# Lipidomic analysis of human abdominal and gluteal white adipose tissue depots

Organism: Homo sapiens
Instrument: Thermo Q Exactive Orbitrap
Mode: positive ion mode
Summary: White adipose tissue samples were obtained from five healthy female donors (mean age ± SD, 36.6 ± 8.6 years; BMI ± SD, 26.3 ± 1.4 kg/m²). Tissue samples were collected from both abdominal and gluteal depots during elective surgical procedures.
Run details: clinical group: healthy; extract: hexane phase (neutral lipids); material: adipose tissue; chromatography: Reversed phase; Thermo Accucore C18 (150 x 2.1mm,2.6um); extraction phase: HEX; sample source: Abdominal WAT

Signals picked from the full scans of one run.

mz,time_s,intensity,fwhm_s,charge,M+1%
618.5684,704,1.1e5,11,-,-
676.5533,704,9.4e4,16,-,-
495.8351,704,6.6e4,35,-,-
582.5950,707,1.7e6,16,1,39
575.4916,707,4.0e5,11,1,36
568.5793,707,1.4e5,11,-,-
415.1067,707,8.3e4,73,-,-
337.2358,707,7.9e4,56,-,-
342.8695,707,7.7e4,27,-,-
412.8542,707,7.2e4,70,-,-
767.6605,707,6.6e4,27,-,-
301.2938,707,5.9e4,27,-,-
279.1808,710,6.9e4,62,-,-
709.8268,710,6.8e4,43,-,-
426.8428,712,7.7e4,78,-,-
281.2119,712,7.0e4,38,-,-
660.5581,715,1.2e6,19,1,47
665.5135,715,7.9e5,16,1,41
670.5628,715,2.2e5,38,1,47
675.5180,715,1.6e5,24,-,-
372.1670,715,8.7e4,83,-,-
639.4975,718,6.4e5,13,1,39
714.5913,718,9.2e4,13,-,-
634.5421,720,9.1e5,13,1,41
631.4721,720,7.3e5,11,-,-
676.5293,720,1.9e5,11,-,-
340.2936,720,1.1e5,27,-,-
375.3226,720,9.3e4,115,-,-
457.2736,720,8.0e4,24,-,-
344.2439,720,6.8e4,56,-,-
409.2726,720,6.6e4,19,-,-
605.4556,723,1.2e6,13,1,36
710.4747,723,6.6e5,11,1,46
612.5576,723,6.3e5,200,-,-
633.4898,723,4.6e5,13,1,36
549.4889,723,4.2e5,16,1,46
311.2584,723,3.3e5,19,-,-
285.2430,723,2.6e5,21,-,-
621.4505,723,2.4e5,29,1,48
407.2845,723,1.8e5,227,-,-
674.4594,723,1.3e5,11,-,-
567.4997,723,1.3e5,11,-,-
442.3025,723,1.2e5,267,-,-
722.5945,723,8.2e4,51,-,-
558.5107,726,9.5e5,13,-,-
579.4412,726,4.3e5,11,-,-
744.1713,726,3.4e5,16,1,73
523.4736,726,1.7e5,11,-,-
696.5781,726,1.4e5,89,-,-
725.6129,726,8.7e4,88,-,-
439.8171,728,9.0e4,88,-,-
601.5239,731,5.5e5,29,1,35
619.5311,731,2.0e5,11,-,-
551.5525,731,1.1e5,11,-,-
298.2463,731,1.0e5,246,-,-
657.4872,734,1.4e6,11,1,43
436.3432,734,1.2e6,318,1,29
406.2810,734,6.8e5,292,-,-
664.5888,734,5.7e5,11,1,50
685.5206,734,4.3e5,11,-,-
680.5636,734,2.4e5,11,-,-
700.5764,734,1.7e5,40,-,-
372.1368,734,1.1e5,147,-,-
644.4955,734,7.8e4,147,-,-
359.2057,734,7.6e4,94,-,-
535.4014,734,7.5e4,32,-,-
257.1001,734,7.2e4,45,-,-
564.5001,736,3.3e5,13,-,-
689.5331,736,1.8e5,21,-,-
569.4553,736,1.6e5,11,-,-
684.5796,736,1.4e5,67,-,-
352.2467,736,1.3e5,308,-,-
408.2313,736,1.0e5,227,-,-
682.3650,736,8.4e4,80,-,-
341.2330,736,7.6e4,48,-,-
267.2324,736,7.1e4,24,-,-
313.2742,739,1.0e6,29,1,22
659.5055,739,7.7e5,11,1,40
575.5046,739,7.2e5,13,1,43
337.2741,739,6.7e5,13,1,24
683.4849,739,4.4e5,11,-,-
606.4804,739,3.1e5,29,-,-
593.5152,739,2.2e5,13,-,-
522.3860,739,9.4e4,123,-,-
577.4460,739,7.7e4,19,-,-
259.1911,739,7.6e4,83,-,-
362.2909,739,7.4e4,147,-,-
315.2537,739,7.4e4,85,-,-
252.9977,739,7.3e4,37,-,-
325.2013,739,7.1e4,27,-,-
376.2705,739,6.9e4,24,-,-
524.5418,742,2.7e5,11,-,-
574.5423,742,1.9e5,13,-,-
416.3745,742,1.6e5,318,-,-
414.1838,742,9.7e4,238,-,-
490.8708,742,7.0e4,21,-,-
385.2354,742,6.1e4,19,-,-
384.2083,744,6.9e5,324,-,-
550.5575,744,5.2e5,11,-,-
939.7644,744,3.3e5,11,-,-
